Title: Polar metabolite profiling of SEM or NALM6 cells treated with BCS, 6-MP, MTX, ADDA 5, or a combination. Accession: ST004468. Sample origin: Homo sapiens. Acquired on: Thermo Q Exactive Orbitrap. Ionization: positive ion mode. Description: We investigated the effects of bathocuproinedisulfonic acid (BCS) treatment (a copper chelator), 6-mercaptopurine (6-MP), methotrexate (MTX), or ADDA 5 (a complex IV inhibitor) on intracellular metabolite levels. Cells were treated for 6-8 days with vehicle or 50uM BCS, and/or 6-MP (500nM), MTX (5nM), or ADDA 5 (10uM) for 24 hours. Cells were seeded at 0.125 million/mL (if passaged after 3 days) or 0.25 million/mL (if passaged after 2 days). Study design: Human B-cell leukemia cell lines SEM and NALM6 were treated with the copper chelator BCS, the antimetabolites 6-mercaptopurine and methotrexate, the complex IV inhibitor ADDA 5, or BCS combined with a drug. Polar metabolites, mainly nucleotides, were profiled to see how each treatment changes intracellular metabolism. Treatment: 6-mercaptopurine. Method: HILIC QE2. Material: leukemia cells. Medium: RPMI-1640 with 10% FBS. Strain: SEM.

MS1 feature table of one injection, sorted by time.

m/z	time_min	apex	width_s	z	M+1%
136.051	7.88	3.2e5	12	-	-
264.108	7.88	3.2e5	19	-	-
273.072	7.88	3.1e5	27	-	-
204.124	7.88	3.1e5	4	-	-
168.011	7.88	3.1e5	15	-	-
291.118	7.88	3.0e5	19	-	-
195.077	7.88	3.0e5	13	-	-
199.083	7.88	2.9e5	6	-	-
199.119	7.88	2.8e5	15	-	-
308.097	7.88	2.7e5	13	-	-
188.093	7.88	2.7e5	4	-	-
201.098	7.88	2.7e5	4	-	-
217.119	7.88	2.6e5	6	-	-
140.118	7.88	2.6e5	9	-	-
165.066	7.88	2.4e5	16	-	-
288.071	7.88	2.4e5	13	-	-
286.055	7.88	2.4e5	34	-	-
202.119	7.88	2.4e5	4	-	-
228.098	7.88	2.3e5	9	-	-
272.087	7.88	2.3e5	9	-	-
273.108	7.88	2.2e5	24	-	-
445.978	7.88	2.2e5	12	-	-
123.092	7.88	2.1e5	10	-	-
244.093	7.88	2.1e5	21	-	-
246.108	7.88	2.1e5	9	-	-
231.061	7.88	2.1e5	9	-	-
158.154	7.88	2.0e5	10	-	-
128.071	7.88	2.0e5	15	-	-
255.097	7.88	1.9e5	16	-	-
364.098	7.88	1.8e5	7	-	-
304.066	7.90	1.5e6	15	1	14
262.092	7.90	1.1e6	13	-	-
307.066	7.90	9.9e5	13	1	15
236.076	7.90	9.4e5	18	-	-
260.076	7.90	8.4e5	15	-	-
318.079	7.90	7.6e5	15	-	-
296.097	7.90	6.6e5	12	-	-
225.072	7.90	6.6e5	24	-	-
162.040	7.90	5.8e5	12	-	-
289.055	7.90	5.3e5	15	-	-
290.087	7.90	5.3e5	13	-	-
243.097	7.90	5.1e5	18	-	-
327.103	7.90	4.1e5	7	-	-
289.103	7.90	3.7e5	18	-	-
319.113	7.90	3.4e5	13	-	-
400.098	7.90	2.6e5	10	-	-
135.080	7.90	1.7e5	19	-	-
246.061	7.93	7.2e5	18	-	-
433.091	7.93	5.0e5	16	-	-
242.066	7.93	4.5e5	13	-	-
344.058	7.93	3.0e5	25	-	-
345.092	7.93	1.9e5	22	-	-
329.048	7.93	1.8e5	16	-	-
230.113	7.95	1.7e6	12	1	9
760.583	7.95	2.2e5	16	1	57
379.087	7.95	2.1e5	12	-	-
362.086	7.98	1.5e6	9	-	-
147.029	7.98	1.2e6	12	-	-
359.108	7.98	9.0e5	15	-	-
144.066	7.98	8.2e5	13	-	-
415.080	7.98	8.0e5	15	1	16
259.092	7.98	5.5e5	18	-	-
329.097	7.98	3.9e5	19	-	-
188.056	7.98	3.7e5	18	-	-
168.066	7.98	2.8e5	24	-	-
299.087	7.98	2.5e5	24	-	-
170.045	7.98	2.3e5	22	-	-
337.031	7.98	2.0e5	43	-	-
393.113	7.98	2.0e5	18	-	-
322.113	7.98	1.6e5	27	-	-
276.090	8.00	4.5e5	21	-	-
231.030	8.00	3.6e5	16	-	-
385.128	8.00	3.5e5	15	-	-
323.042	8.00	2.7e5	16	-	-
353.043	8.00	2.0e5	13	-	-
426.096	8.00	1.8e5	15	-	-
346.124	8.00	1.7e5	15	-	-
307.113	8.00	1.7e5	18	-	-
100.063	8.03	1.2e6	12	-	-
123.079	8.03	8.6e5	10	-	-
139.074	8.03	5.4e5	10	-	-
111.067	8.03	5.4e5	13	-	-
97.063	8.03	3.6e5	12	-	-
72.068	8.03	2.7e5	12	-	-
96.056	8.03	2.5e5	12	-	-
82.053	8.03	2.0e5	19	-	-
125.084	8.05	1.3e6	15	-	-
172.061	8.08	1.7e6	12	-	-
234.097	8.08	1.6e6	12	-	-
525.147	8.08	1.5e6	6	1	23
286.103	8.08	1.1e6	10	-	-
287.087	8.08	9.9e5	39	-	-
348.092	8.08	9.6e5	13	-	-
347.108	8.08	9.3e5	16	-	-
301.060	8.08	8.6e5	21	-	-
403.098	8.08	8.6e5	24	-	-
242.113	8.08	4.9e5	6	-	-
384.092	8.08	4.3e5	12	-	-
247.129	8.08	4.3e5	16	-	-
346.087	8.08	4.1e5	10	-	-
810.131	8.08	3.9e5	10	-	-
367.017	8.08	3.4e5	7	-	-
246.001	8.08	3.0e5	27	-	-
370.074	8.08	2.9e5	16	-	-
444.124	8.08	2.9e5	21	-	-
376.134	8.08	2.4e5	42	-	-
663.453	8.08	2.3e5	19	-	-
306.129	8.08	2.1e5	18	-	-
302.098	8.08	2.0e5	24	-	-
442.108	8.08	2.0e5	13	-	-
144.029	8.08	2.0e5	21	-	-
753.099	8.08	2.0e5	12	-	-
277.089	8.08	1.9e5	22	-	-
123.040	8.08	1.9e5	33	-	-
380.167	8.08	1.9e5	15	-	-
316.114	8.08	1.8e5	18	-	-
371.108	8.08	1.8e5	22	-	-
323.080	8.08	1.7e5	16	-	-
341.097	8.08	1.7e5	24	-	-
147.092	8.08	1.7e5	16	-	-
191.038	8.08	1.6e5	24	-	-
321.129	8.08	1.6e5	12	-	-
275.075	8.08	1.6e5	15	-	-
380.118	8.08	1.5e5	15	-	-
111.092	8.10	1.6e6	6	-	-
103.087	8.10	1.2e6	9	-	-
110.071	8.10	1.1e6	6	-	-
99.055	8.10	8.8e5	12	-	-
97.076	8.10	7.1e5	10	-	-
142.098	8.10	7.0e5	21	-	-
119.082	8.10	5.9e5	9	-	-
87.055	8.10	4.8e5	13	-	-
99.092	8.10	3.1e5	9	-	-
89.035	8.10	2.8e5	15	-	-
100.087	8.10	2.2e5	12	-	-
122.071	8.13	1.1e6	9	1	9
415.097	8.13	2.7e5	36	-	-
149.027	8.15	1.8e6	6	-	-
214.071	8.15	1.6e6	13	-	-
417.113	8.15	7.6e5	10	-	-
154.044	8.15	2.9e5	6	-	-
225.087	8.15	2.6e5	25	-	-
146.081	8.15	2.3e5	21	-	-
278.027	8.15	2.2e5	13	-	-
244.129	8.15	1.6e5	15	-	-
295.113	8.18	6.0e5	19	-	-
74.024	8.18	2.6e5	9	-	-
74.096	8.20	1.3e6	25	-	-
100.112	8.20	6.9e5	25	-	-
204.064	8.20	4.4e5	16	-	-
125.082	8.23	6.8e5	25	-	-
88.076	8.25	8.2e5	30	-	-
135.102	8.25	7.1e5	22	-	-
203.074	8.25	4.7e5	15	-	-
188.075	8.25	2.9e5	16	-	-
203.054	8.25	2.3e5	15	-	-
185.063	8.25	1.8e5	12	-	-
112.087	8.28	1.2e6	6	-	-
111.092	8.28	8.6e5	6	-	-
110.071	8.28	8.5e5	6	-	-
99.055	8.28	7.3e5	6	-	-
123.055	8.30	1.4e6	10	-	-
149.035	8.30	8.0e5	10	-	-
109.040	8.30	6.2e5	10	-	-
173.021	8.30	5.3e5	10	-	-
151.050	8.30	4.0e5	12	-	-
186.053	8.30	3.6e5	7	-	-
203.058	8.30	3.1e5	15	-	-
243.048	8.30	2.7e5	25	-	-
332.108	8.30	2.5e5	9	-	-
438.100	8.32	7.0e5	12	-	-
216.050	8.32	5.6e5	21	-	-
88.039	8.32	3.4e5	15	-	-
129.066	8.32	3.0e5	15	-	-
98.984	8.32	3.0e5	10	-	-
269.039	8.35	1.3e6	9	-	-
160.060	8.35	1.1e6	10	-	-
271.092	8.35	8.3e5	19	-	-
169.061	8.35	5.8e5	10	-	-
300.994	8.35	4.9e5	10	-	-
430.108	8.35	4.7e5	13	-	-
262.103	8.35	3.7e5	12	-	-
269.076	8.35	3.6e5	9	-	-
112.039	8.35	3.4e5	27	-	-
472.110	8.35	3.0e5	7	-	-
284.070	8.35	2.7e5	18	-	-
361.087	8.35	2.6e5	7	-	-
572.118	8.35	2.6e5	25	-	-
168.012	8.35	2.4e5	10	-	-
542.108	8.35	2.1e5	16	-	-
452.103	8.35	1.8e5	7	-	-
285.094	8.35	1.8e5	37	-	-
364.123	8.35	1.7e5	18	-	-
148.060	8.37	1.7e6	12	-	-
173.056	8.37	1.7e6	9	-	-
236.076	8.37	1.6e6	9	1	9
359.071	8.37	1.5e6	12	1	13
171.113	8.37	1.3e6	13	-	-
191.066	8.37	1.2e6	9	-	-
190.071	8.37	1.2e6	12	-	-
84.044	8.37	1.2e6	24	-	-
208.082	8.37	1.2e6	9	-	-
130.050	8.37	1.1e6	12	-	-
305.097	8.37	1.1e6	13	-	-
199.072	8.37	1.1e6	10	-	-
143.045	8.37	1.0e6	7	-	-
359.108	8.37	9.8e5	10	-	-
164.055	8.37	9.3e5	12	-	-
216.087	8.37	9.2e5	12	-	-
204.087	8.37	8.7e5	22	-	-
315.080	8.37	8.2e5	12	-	-
230.066	8.37	7.2e5	9	-	-
305.001	8.37	7.1e5	9	-	-
430.091	8.37	7.1e5	13	-	-
261.071	8.37	6.9e5	10	-	-
319.124	8.37	6.7e5	12	-	-
228.196	8.37	6.1e5	28	-	-
181.061	8.37	6.1e5	12	-	-
127.050	8.37	5.8e5	10	-	-
256.092	8.37	5.7e5	13	-	-
666.131	8.37	5.5e5	10	-	-
377.118	8.37	5.4e5	9	-	-
373.123	8.37	5.4e5	9	-	-
279.118	8.37	5.3e5	12	-	-
223.092	8.37	5.3e5	9	-	-
317.097	8.37	5.1e5	12	-	-
186.076	8.37	5.0e5	28	-	-
301.102	8.37	5.0e5	15	-	-
463.119	8.37	5.0e5	12	-	-
259.092	8.37	4.9e5	13	-	-
171.040	8.37	4.6e5	12	-	-
126.055	8.37	4.3e5	10	-	-
136.062	8.37	4.1e5	13	-	-
303.049	8.37	3.8e5	7	-	-
234.061	8.37	3.7e5	6	-	-
241.082	8.37	3.7e5	16	-	-
196.061	8.37	3.6e5	13	-	-
177.051	8.37	3.6e5	6	-	-
180.087	8.37	3.5e5	13	-	-
177.088	8.37	3.5e5	10	-	-
272.076	8.37	3.5e5	16	-	-
387.103	8.37	3.5e5	12	-	-
244.081	8.37	3.4e5	12	-	-
227.102	8.37	3.4e5	9	-	-
197.056	8.37	3.3e5	15	-	-
358.124	8.37	3.2e5	16	-	-
298.093	8.37	3.2e5	7	-	-
408.133	8.37	3.1e5	24	-	-
272.087	8.37	3.0e5	13	-	-
299.087	8.37	2.9e5	12	-	-
326.088	8.37	2.8e5	7	-	-
334.113	8.37	2.8e5	12	-	-
399.103	8.37	2.7e5	12	-	-
176.056	8.37	2.6e5	15	-	-
405.113	8.37	2.5e5	18	-	-
356.108	8.37	2.5e5	34	-	-
290.098	8.37	2.5e5	10	-	-
125.035	8.37	2.5e5	6	-	-
232.093	8.37	2.4e5	13	-	-
150.066	8.37	2.2e5	9	-	-
760.583	8.37	2.2e5	12	-	-
231.050	8.37	2.2e5	7	-	-
103.039	8.37	2.1e5	19	-	-
333.129	8.37	2.0e5	13	-	-
214.083	8.37	2.0e5	19	-	-
163.050	8.37	1.9e5	15	-	-
277.199	8.37	1.8e5	50	-	-
196.073	8.37	1.7e5	7	-	-
178.123	8.37	1.7e5	18	-	-
166.061	8.37	1.6e5	9	-	-
195.123	8.37	1.5e5	25	-	-
85.028	8.40	2.0e5	27	-	-
139.074	8.42	6.4e5	19	-	-
124.082	8.42	4.3e5	7	-	-
98.048	8.42	2.9e5	19	-	-
354.083	8.45	2.8e5	15	-	-
357.081	8.47	2.5e5	18	-	-
337.087	8.47	2.5e5	18	-	-
364.098	8.47	2.4e5	18	-	-
85.076	8.50	1.6e6	6	-	-
149.082	8.52	7.5e5	9	-	-
111.092	8.52	7.0e5	4	-	-
84.044	8.55	8.9e5	15	-	-
410.082	8.55	5.0e5	15	-	-
397.074	8.55	3.9e5	15	-	-
291.051	8.55	3.0e5	13	-	-
231.061	8.55	2.7e5	15	-	-
245.113	8.55	2.3e5	12	-	-
471.070	8.55	2.2e5	9	-	-
431.094	8.55	1.9e5	30	-	-
371.058	8.55	1.9e5	9	-	-
220.082	8.57	1.8e6	13	-	-
214.032	8.57	1.7e6	10	-	-
247.092	8.57	1.7e6	13	-	-
173.056	8.57	1.6e6	12	-	-
208.082	8.57	1.6e6	12	-	-
156.029	8.57	1.5e6	13	-	-
171.113	8.57	1.4e6	13	-	-
264.071	8.57	1.4e6	10	-	-
231.097	8.57	1.4e6	13	-	-
164.055	8.57	1.2e6	10	-	-
130.050	8.57	1.2e6	12	-	-
277.103	8.57	1.2e6	13	-	-
220.101	8.57	1.1e6	12	-	-
246.061	8.57	9.4e5	12	-	-
318.081	8.57	8.9e5	12	-	-
321.092	8.57	8.6e5	13	-	-
255.060	8.57	8.5e5	15	-	-
415.080	8.57	8.4e5	13	-	-
260.076	8.57	8.2e5	13	-	-
262.092	8.57	8.2e5	15	-	-
239.066	8.57	7.8e5	12	-	-
288.070	8.57	7.6e5	12	-	-
265.103	8.57	7.2e5	10	-	-
183.077	8.57	7.1e5	15	-	-
140.034	8.57	6.5e5	15	-	-
143.056	8.57	5.9e5	9	-	-
333.093	8.57	5.9e5	7	-	-
289.054	8.57	5.5e5	12	-	-
144.066	8.57	5.4e5	15	-	-
433.092	8.57	5.3e5	13	-	-
337.031	8.57	5.3e5	10	-	-
291.068	8.57	5.2e5	10	-	-
251.095	8.57	4.7e5	13	-	-
272.040	8.57	4.6e5	9	-	-
286.055	8.57	4.5e5	12	-	-
319.113	8.57	4.5e5	13	-	-
464.084	8.57	4.3e5	7	-	-
314.084	8.57	4.2e5	12	-	-
403.097	8.57	4.1e5	12	-	-
324.092	8.57	4.0e5	12	-	-
292.113	8.57	3.9e5	13	-	-
234.061	8.57	3.9e5	12	-	-
242.066	8.57	3.8e5	15	-	-
372.139	8.57	3.7e5	12	-	-
228.062	8.57	3.6e5	7	-	-
380.118	8.57	3.6e5	28	-	-
433.108	8.57	3.6e5	16	-	-
205.082	8.57	3.6e5	13	-	-
291.082	8.57	3.5e5	25	-	-
270.061	8.57	3.5e5	10	-	-
144.982	8.57	3.5e5	7	-	-
346.057	8.57	3.4e5	6	-	-
184.061	8.57	3.3e5	15	-	-
186.040	8.57	3.3e5	15	-	-
349.076	8.57	3.3e5	12	-	-
243.061	8.57	3.2e5	13	-	-
345.042	8.57	3.2e5	13	-	-
407.021	8.57	3.2e5	9	-	-
346.124	8.57	3.1e5	13	-	-
334.076	8.57	3.1e5	13	-	-
201.051	8.57	2.9e5	13	-	-
332.061	8.57	2.8e5	27	-	-
362.108	8.57	2.7e5	13	-	-
366.103	8.57	2.5e5	12	-	-
155.034	8.57	2.5e5	16	-	-
234.077	8.57	2.4e5	15	-	-
407.081	8.57	2.2e5	15	-	-
401.214	8.57	2.1e5	13	-	-
445.108	8.57	2.1e5	6	-	-
338.108	8.57	2.0e5	10	-	-
330.081	8.57	1.9e5	19	-	-
188.055	8.60	6.5e5	10	-	-
401.069	8.60	3.9e5	12	-	-
469.039	8.60	3.3e5	6	-	-
344.097	8.60	1.7e5	16	-	-
203.055	8.62	4.8e5	13	-	-
260.087	8.62	3.9e5	10	-	-
302.098	8.62	3.6e5	12	-	-
297.069	8.62	3.1e5	16	-	-
244.190	8.62	3.1e5	59	-	-
354.102	8.62	2.9e5	13	-	-
211.071	8.62	2.9e5	15	-	-
182.045	8.62	2.7e5	15	-	-
364.068	8.62	2.7e5	7	-	-
195.077	8.62	2.6e5	19	-	-
312.092	8.62	2.4e5	13	-	-
363.102	8.62	2.3e5	13	-	-
343.113	8.62	2.3e5	31	-	-
663.453	8.62	2.1e5	18	-	-
327.081	8.62	1.7e5	19	-	-
304.102	8.62	1.6e5	9	-	-
336.092	8.65	1.7e6	13	-	-
150.076	8.65	1.6e6	15	-	-
266.087	8.65	1.5e6	13	-	-
206.102	8.65	1.5e6	13	-	-
248.076	8.65	1.4e6	13	-	-
206.066	8.65	1.3e6	10	-	-
245.076	8.65	1.1e6	13	-	-
146.045	8.65	1.1e6	15	-	-
142.050	8.65	1.0e6	13	-	-
175.071	8.65	1.0e6	10	-	-
226.180	8.65	8.7e5	13	-	-
128.034	8.65	8.7e5	13	-	-
258.061	8.65	7.5e5	12	-	-
227.066	8.65	7.2e5	13	-	-
316.064	8.65	6.9e5	12	-	-
292.102	8.65	6.8e5	13	-	-
306.081	8.65	6.7e5	12	-	-
218.066	8.65	6.6e5	13	-	-
